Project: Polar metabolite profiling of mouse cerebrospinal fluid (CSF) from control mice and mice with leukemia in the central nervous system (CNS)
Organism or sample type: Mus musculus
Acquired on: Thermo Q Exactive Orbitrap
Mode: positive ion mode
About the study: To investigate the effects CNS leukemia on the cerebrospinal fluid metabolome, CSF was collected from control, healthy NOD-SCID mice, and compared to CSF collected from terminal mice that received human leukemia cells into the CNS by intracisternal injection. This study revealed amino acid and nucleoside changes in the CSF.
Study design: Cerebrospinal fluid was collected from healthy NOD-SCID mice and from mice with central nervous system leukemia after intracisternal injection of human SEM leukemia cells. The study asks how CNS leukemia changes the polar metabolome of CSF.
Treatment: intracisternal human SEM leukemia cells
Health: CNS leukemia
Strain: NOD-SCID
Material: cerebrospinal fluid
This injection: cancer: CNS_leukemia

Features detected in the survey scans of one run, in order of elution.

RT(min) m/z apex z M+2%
0.24 118.086 2.4e6 - -
0.24 125.071 1.1e6 - -
0.24 124.087 8.3e5 - -
0.29 233.914 1.5e5 - -
0.36 111.090 1.2e5 - -
0.39 146.980 1.4e6 - -
0.46 88.076 1.2e6 - -
0.49 124.087 9.1e5 - -
0.56 300.169 1.9e5 - -
0.56 98.071 1.5e5 - -
0.56 73.076 1.4e5 - -
0.76 128.953 7.3e5 - -
0.84 154.990 2.1e5 - -
0.96 272.137 1.6e5 - -
1.17 130.159 1.6e6 - -
1.28 144.982 2.4e6 - -
1.34 118.086 2.5e6 - -
1.37 74.098 2.9e5 - -
1.50 118.086 2.3e6 - -
1.61 520.798 3.4e5 2 -
1.61 347.534 3.1e5 3 -
1.61 403.916 2.3e5 3 -
1.61 74.099 2.3e5 - -
1.61 313.691 2.2e5 - -
1.61 626.376 1.4e5 2 -
1.64 491.795 1.9e6 2 -
1.64 384.581 1.5e6 3 -
1.64 328.199 1.5e6 3 -
1.64 288.687 6.3e5 - -
1.64 417.919 5.4e5 3 -
1.64 223.487 4.9e5 3 -
1.64 288.938 3.7e5 - -
1.64 513.790 2.3e5 - -
1.64 498.803 2.0e5 - -
1.64 342.862 1.5e5 - -
1.67 357.213 1.3e6 2 -
1.67 323.527 1.3e6 3 -
1.67 379.208 1.2e6 2 -
1.67 351.242 1.0e6 3 -
1.67 463.782 9.7e5 2 -
1.67 309.523 7.0e5 3 -
1.67 263.683 4.8e5 - -
1.67 576.368 3.5e5 2 -
1.67 426.763 2.6e5 - -
1.67 389.241 1.4e5 - -
1.67 448.776 1.3e5 - -
1.69 484.787 2.0e6 2 -
1.69 322.193 1.8e6 2 -
1.69 554.174 1.2e6 1 22
1.69 628.193 1.2e6 1 40
1.69 702.211 1.1e6 1 54
1.69 441.769 8.6e5 2 -
1.69 776.230 8.2e5 1 54
1.69 371.100 7.3e5 1 19
1.69 391.761 7.2e5 2 -
1.69 850.248 6.3e5 1 65
1.69 468.974 6.0e5 - -
1.69 425.774 5.5e5 2 -
1.69 463.129 5.1e5 - -
1.69 263.934 4.4e5 - -
1.69 376.755 4.4e5 - -
1.69 223.063 4.1e5 - -
1.69 297.081 3.9e5 - -
1.69 684.201 3.5e5 - -
1.69 392.768 3.5e5 - -
1.69 925.269 3.5e5 1 51
1.69 202.107 3.4e5 - -
1.69 480.156 3.3e5 - -
1.69 445.119 3.3e5 - -
1.69 924.267 3.1e5 - -
1.69 275.847 3.1e5 - -
1.69 275.513 2.8e5 - -
1.69 508.187 2.6e5 - -
1.69 190.071 1.5e5 - -
1.72 399.250 1.6e6 1 -
1.72 699.404 7.5e5 1 -
1.72 412.766 6.1e5 2 -
1.72 193.138 5.8e5 2 -
1.72 610.182 4.7e5 1 -
1.72 499.102 4.5e5 - -
1.72 444.307 4.0e5 - -
1.72 242.509 3.6e5 - -
1.72 489.355 3.1e5 - -
1.72 419.774 2.9e5 2 -
1.72 389.111 2.9e5 - -
1.72 556.440 2.8e5 - -
1.72 536.165 2.7e5 - -
1.72 364.341 2.4e5 - -
1.72 567.362 2.2e5 - -
1.72 730.243 2.2e5 - -
1.72 533.383 2.1e5 - -
1.75 599.389 2.3e6 1 -
1.75 118.065 2.2e6 - -
1.75 362.758 1.3e6 2 -
1.75 430.242 7.9e5 - -
1.75 514.295 7.0e5 - -
1.75 885.323 4.6e5 - -
1.75 406.242 4.5e5 - -
1.75 512.415 4.3e5 - -
1.75 277.179 4.3e5 - -
1.75 472.339 3.9e5 - -
1.75 526.359 3.7e5 - -
1.75 74.097 3.6e5 - -
1.75 262.143 2.9e5 - -
1.75 506.331 2.7e5 - -
1.75 868.550 2.7e5 - -
1.75 570.456 2.4e5 - -
1.75 408.367 2.4e5 - -
1.75 417.246 2.1e5 - -
1.75 452.393 1.6e5 - -
1.77 564.241 2.4e6 1 -
1.77 474.232 1.3e6 1 -
1.77 465.342 1.1e6 1 -
1.77 74.095 9.2e5 - -
1.77 785.306 7.9e5 - -
1.77 340.260 7.6e5 - -
1.77 336.724 7.5e5 - -
1.77 534.747 7.0e5 - -
1.77 437.311 6.7e5 - -
1.77 312.229 6.7e5 - -
1.77 468.389 6.7e5 1 -
1.77 98.984 5.0e5 - -
1.77 643.378 3.7e5 1 -
1.77 140.010 2.7e5 - -
1.77 584.754 2.7e5 - -
1.77 513.299 1.9e5 - -
1.77 408.248 1.9e5 - -
1.77 339.207 1.8e5 - -
1.80 498.099 2.1e6 - -
1.80 768.535 1.1e6 1 -
1.80 530.071 9.3e5 1 -
1.80 563.245 6.5e5 - -
1.80 329.004 6.2e5 - -
1.80 783.517 5.3e5 - -
1.80 438.971 5.0e5 - -
1.80 335.009 4.6e5 - -
1.80 409.280 4.4e5 - -
1.80 449.314 4.3e5 - -
1.80 386.732 3.3e5 - -
1.80 478.300 3.0e5 - -
1.80 482.404 2.8e5 - -
1.80 350.325 2.2e5 - -
1.80 526.430 1.9e5 - -
1.80 500.094 1.7e5 - -
1.82 281.137 2.2e6 1 -
1.82 536.211 1.0e6 1 -
1.82 406.998 8.8e5 - -
1.82 494.937 7.6e5 - -
1.82 425.009 7.5e5 - -
1.82 304.174 6.2e5 - -
1.82 449.306 4.0e5 - -
1.82 456.981 3.9e5 - -
1.82 502.279 3.6e5 - -
1.82 515.299 2.2e5 - -
1.85 474.248 2.1e6 1 -
1.85 458.233 1.9e6 1 35
1.85 343.198 1.7e6 2 -
1.85 437.192 1.4e6 1 -
1.85 446.216 1.4e6 1 -
1.85 275.112 1.3e6 - -
1.85 866.038 1.2e6 1 -
1.85 135.080 1.2e6 - -
1.85 441.206 1.2e6 1 -
1.85 685.388 9.5e5 - -
1.85 392.252 7.9e5 - -
1.85 268.175 7.4e5 - -
1.85 518.274 6.3e5 - -
1.85 327.007 5.4e5 - -
1.85 398.240 5.4e5 - -
1.85 295.117 4.9e5 - -
1.85 302.170 4.8e5 - -
1.85 159.065 4.5e5 - -
1.85 300.180 4.2e5 - -
1.85 457.238 4.1e5 - -
1.85 453.166 4.0e5 - -
1.85 445.051 4.0e5 - -
1.85 77.038 3.7e5 - -
1.85 337.226 3.7e5 - -
1.85 308.279 3.6e5 - -
1.85 291.252 3.6e5 - -
1.85 599.352 3.3e5 - -
1.85 354.263 3.2e5 - -
1.85 321.241 3.1e5 - -
1.85 421.346 3.0e5 - -
1.85 440.357 2.9e5 - -
1.85 253.179 2.7e5 - -
1.85 440.210 2.7e5 - -
1.85 221.117 2.2e5 - -
1.88 448.232 1.7e6 1 -
1.88 485.268 1.6e6 - -
1.88 473.263 1.6e6 - -
1.88 319.226 1.5e6 1 -
1.88 429.189 1.3e6 - -
1.88 382.294 1.1e6 - -
1.88 431.205 9.1e5 - -
1.88 290.170 8.6e5 - -
1.88 299.161 7.4e5 - -
1.88 254.174 7.4e5 - -
1.88 351.179 6.8e5 - -
1.88 434.083 6.7e5 - -
